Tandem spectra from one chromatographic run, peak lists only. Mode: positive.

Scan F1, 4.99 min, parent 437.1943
mass         RA
-------------------------
133.0878     9
188.1031     5
219.1372     5
275.1821     5
303.1211     8
417.2724     6
420.2813     5
435.2358     11
435.2703     17
437.1957     100

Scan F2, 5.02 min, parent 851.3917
mass         RA
-------------------------
199.1279     11
215.1264     17
437.1943     100
438.1911     17
847.4626     9
847.5289     9
848.4598     12
848.4990     10
848.9607     10
849.5115     46

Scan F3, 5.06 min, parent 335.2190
mass         RA
-------------------------
185.1600     10
204.0728     6
263.0790     8
275.2381     7
277.1757     6
287.1987     12
305.2390     7
315.1994     7
333.1973     8
335.2209     100

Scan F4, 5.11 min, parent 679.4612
mass         RA
-------------------------
133.0838     6
184.0747     8
199.1348     9
215.1294     17
321.2420     6
676.4072     9
676.8881     10
677.3956     17
677.4396     21
679.4608     100

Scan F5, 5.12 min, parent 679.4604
mass         RA
-------------------------
133.0829     5
184.0768     6
215.1284     10
227.1279     7
676.3784     15
676.8796     13
677.3340     6
677.3904     12
677.4479     14
679.4584     100

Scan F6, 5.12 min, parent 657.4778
mass         RA
-------------------------
133.0948     57
157.1225     44
175.1335     70
199.1334     57
215.1284     48
233.1745     95
335.2169     42
415.2354     50
654.3696     96
655.3524     100

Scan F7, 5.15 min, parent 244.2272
mass         RA
-------------------------
95.0873      13
99.0799      14
156.0891     9
185.1353     12
211.1358     11
213.1268     16
226.2118     19
227.2039     18
234.1497     10
244.2246     100

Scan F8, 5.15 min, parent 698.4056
mass         RA
-------------------------
125.0941     35
133.0868     51
184.0732     29
199.1372     50
215.1259     100
323.2607     23
665.3693     29
695.4172     78
695.8949     40
696.3996     90

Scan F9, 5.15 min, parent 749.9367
mass         RA
-------------------------
133.0876     60
181.1194     30
199.1320     29
215.1320     89
221.1423     28
437.1971     33
746.4144     38
747.4498     100
748.4334     59
749.9343     46

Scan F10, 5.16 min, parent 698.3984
mass         RA
-------------------------
89.0581      39
125.0946     39
189.1047     31
199.1260     34
201.1105     28
215.1309     100
239.1654     29
695.3891     42
695.9037     47
696.3979     89

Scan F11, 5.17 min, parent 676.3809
mass         RA
-------------------------
99.0799      25
199.1323     62
215.1275     100
216.1289     24
239.1614     29
673.3422     46
673.3816     64
673.8809     37
674.3794     83
674.5036     25

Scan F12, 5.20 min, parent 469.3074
mass         RA
-------------------------
95.0835      9
111.0420     9
303.1846     9
347.1692     11
449.2514     10
449.2937     11
451.3022     10
466.7542     9
467.2949     100
469.3105     54
